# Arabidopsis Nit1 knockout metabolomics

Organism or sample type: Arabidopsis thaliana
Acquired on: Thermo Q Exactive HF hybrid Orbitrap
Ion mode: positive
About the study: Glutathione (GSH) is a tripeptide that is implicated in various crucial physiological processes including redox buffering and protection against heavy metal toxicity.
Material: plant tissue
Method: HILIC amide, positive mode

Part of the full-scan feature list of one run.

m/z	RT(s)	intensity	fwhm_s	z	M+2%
184.181	483	1.4e6	3	1	-
360.133	483	1.2e6	3	-	-
388.058	483	9.2e5	3	-	-
432.208	483	8.4e5	3	-	-
350.102	483	8.3e5	3	-	-
432.154	483	8.2e5	3	1	-
302.145	484	7.2e6	5	1	3
123.065	484	2.2e6	5	-	-
285.119	484	2.1e6	4	1	-
305.146	484	2.0e6	3	1	-
349.115	484	1.1e6	3	-	-
105.055	484	8.6e5	3	-	-
162.076	484	5.9e6	6	1	-
330.176	484	1.9e6	4	1	-
212.023	484	1.8e6	3	-	-
279.119	484	9.6e5	4	-	-
263.124	484	8.4e5	4	-	-
294.155	484	8.2e5	3	-	-
130.050	485	7.4e6	4	1	-
233.092	485	6.4e6	3	1	-
147.077	485	4.5e6	15	-	-
263.074	485	4.2e6	3	1	-
395.193	485	3.4e6	3	1	-
248.113	485	2.6e6	3	1	-
192.087	485	2.0e6	6	-	-
279.048	485	9.8e5	3	-	-
100.076	485	6.9e6	3	-	-
258.119	485	3.0e6	3	1	-
192.069	485	2.9e6	3	-	-
223.082	485	1.1e6	3	-	-
280.085	485	5.5e6	3	1	4
113.000	485	2.5e6	5	-	-
325.143	485	1.4e6	2	-	-
174.076	485	1.0e6	4	-	-
228.171	486	1.9e6	3	1	-
408.143	486	1.7e6	2	-	-
413.106	486	1.5e6	2	-	-
230.114	486	1.0e6	4	-	-
130.069	486	6.4e6	3	1	-
83.060	486	3.4e6	3	-	-
134.097	486	2.1e6	3	-	-
429.133	486	2.0e6	3	1	-
209.085	486	1.4e6	3	1	-
375.177	486	1.3e6	3	-	-
240.208	486	1.1e6	2	-	-
413.177	486	9.3e5	2	-	-
499.196	486	9.0e5	2	-	-
130.063	486	8.9e5	3	-	-
202.108	487	1.1e6	3	-	-
141.001	487	1.7e6	45	-	-
303.167	487	9.7e5	3	-	-
200.176	488	1.6e6	3	-	-
197.090	488	1.0e6	4	-	-
235.093	488	8.9e5	3	-	-
287.070	488	7.4e6	3	1	-
217.119	488	4.2e6	3	1	-
249.109	488	4.0e6	6	1	-
356.119	488	3.6e6	3	1	7
426.118	488	2.5e6	4	1	-
112.076	488	2.4e6	3	-	-
416.177	488	2.4e6	3	1	-
129.102	488	2.2e6	12	-	-
319.101	488	2.0e6	2	-	-
330.140	488	1.8e6	3	-	-
112.087	488	1.8e6	5	-	-
230.198	488	1.8e6	3	-	-
289.049	488	1.7e6	14	-	-
345.016	488	1.6e6	3	-	-
360.151	488	1.6e6	3	-	-
176.104	488	1.5e6	12	-	-
435.091	488	1.4e6	2	-	-
252.127	488	1.4e6	2	-	-
194.154	488	1.3e6	52	-	-
329.042	488	1.3e6	5	-	-
272.161	488	1.1e6	3	-	-
516.193	488	1.0e6	2	-	-
213.064	488	1.0e6	3	-	-
419.117	488	9.7e5	3	-	-
208.082	488	9.7e5	3	-	-
349.209	488	8.2e5	2	-	-
219.098	488	4.9e6	6	-	-
177.087	488	4.8e6	3	1	-
278.124	488	4.5e6	6	1	-
162.095	488	3.7e6	2	-	-
164.071	488	3.1e6	2	1	-
84.045	488	2.8e6	14	-	-
275.017	488	2.1e6	6	-	-
259.043	488	2.0e6	6	-	-
494.187	488	2.0e6	3	1	-
118.065	488	1.9e6	24	-	-
171.077	488	1.8e6	23	-	-
419.145	488	1.6e6	2	-	-
259.093	488	1.5e6	4	-	-
335.074	488	1.4e6	3	-	-
329.135	488	1.3e6	2	-	-
150.076	488	1.3e6	5	-	-
248.032	488	1.3e6	3	-	-
446.130	488	1.3e6	2	-	-
231.098	488	1.2e6	12	-	-
265.122	488	1.2e6	3	-	-
254.087	488	1.1e6	11	-	-
232.058	488	1.1e6	3	-	-
222.080	488	1.1e6	2	-	-
322.069	488	1.0e6	2	-	-
357.214	488	1.0e6	3	-	-
213.087	488	8.6e5	4	-	-
188.092	488	8.2e5	3	-	-
306.049	489	3.0e6	3	-	-
187.108	489	4.6e6	3	-	-
199.189	490	1.2e6	49	-	-
286.142	490	1.0e6	3	-	-
90.055	490	6.0e6	6	-	-
229.032	490	1.3e6	2	-	-
245.006	490	1.1e6	3	-	-
416.120	490	1.1e6	5	1	-
184.072	491	2.8e6	4	1	8
241.082	491	1.6e6	5	1	-
349.172	491	9.3e5	6	-	-
100.076	491	7.1e6	2	-	-
286.093	491	2.2e6	6	1	-
277.104	491	2.1e6	3	-	-
252.108	491	1.3e6	5	-	-
131.129	492	1.3e6	4	-	-
247.129	492	3.0e6	3	1	-
165.087	492	9.2e5	3	-	-
432.246	492	8.8e5	2	-	-
261.109	493	1.8e6	3	-	-
71.049	493	1.3e6	3	-	-
502.263	493	1.9e6	3	1	-
314.110	494	4.6e6	4	1	-
344.076	494	8.7e5	5	-	-
100.076	494	7.2e6	13	-	-
346.055	494	1.7e6	3	-	-
64.019	495	5.2e6	4	-	-
64.020	495	3.0e6	4	-	-
73.029	495	1.7e6	3	-	-
245.161	495	1.6e6	5	-	-
331.150	496	5.3e6	3	1	-
115.087	496	4.0e6	1	-	-
258.217	496	9.2e5	2	-	-
170.165	496	3.7e6	4	1	-
388.135	496	3.6e6	3	1	-
289.122	496	1.4e6	3	-	-
232.120	496	1.1e6	4	-	-
124.087	497	3.1e6	4	1	-
152.057	497	1.7e6	4	-	-
139.087	497	1.4e6	3	-	-
207.080	497	1.1e6	3	-	-
164.092	497	9.4e5	5	-	-
116.071	497	6.4e6	3	-	-
176.105	497	3.6e6	3	-	-
70.065	497	2.4e6	4	-	-
146.165	497	1.4e6	10	-	-
421.193	497	1.3e6	2	-	-
125.071	497	1.3e6	5	-	-
97.076	497	9.4e5	3	-	-
279.101	497	8.3e5	3	-	-
312.131	498	2.5e6	2	-	-
85.028	498	1.8e6	1	-	-
130.050	498	3.8e6	6	-	-
254.114	498	3.1e6	3	1	-
251.106	498	2.5e6	3	-	-
517.225	498	1.5e6	3	1	-
163.060	498	6.3e6	2	1	-
176.092	498	2.4e6	4	-	-
143.082	498	1.1e6	3	-	-
256.102	499	3.0e6	3	1	-
462.182	499	2.8e6	3	1	-
400.146	499	2.4e6	2	-	-
342.140	499	2.3e6	2	1	-
238.092	499	1.9e6	3	-	-
527.159	499	1.6e6	3	1	-
252.108	499	1.4e6	8	-	-
239.059	499	1.2e6	3	-	-
580.209	499	1.0e6	2	-	-
289.092	499	6.1e6	4	1	-
198.097	499	4.5e6	4	1	-
263.088	499	3.7e6	2	1	11
259.082	499	3.0e6	4	1	-
366.109	499	2.9e6	9	-	-
307.103	499	2.3e6	4	-	-
90.036	499	1.9e6	4	-	-
99.044	499	1.8e6	7	-	-
300.129	499	1.8e6	4	-	-
358.135	499	1.7e6	3	1	-
109.029	499	1.5e6	4	-	-
90.037	499	1.1e6	5	-	-
115.039	499	9.7e5	4	-	-
168.066	499	9.6e5	4	-	-
234.098	500	2.7e6	5	-	-
69.034	500	2.4e6	6	-	-
340.124	500	9.4e5	5	-	-
252.145	500	1.8e6	3	-	-
261.109	500	1.4e6	3	-	-
246.145	500	1.4e6	3	-	-
175.119	501	2.5e6	8	1	-
88.076	501	5.1e6	2	-	-
143.155	501	2.9e6	2	1	-
504.193	501	2.1e6	3	1	-
174.088	501	2.0e6	5	-	-
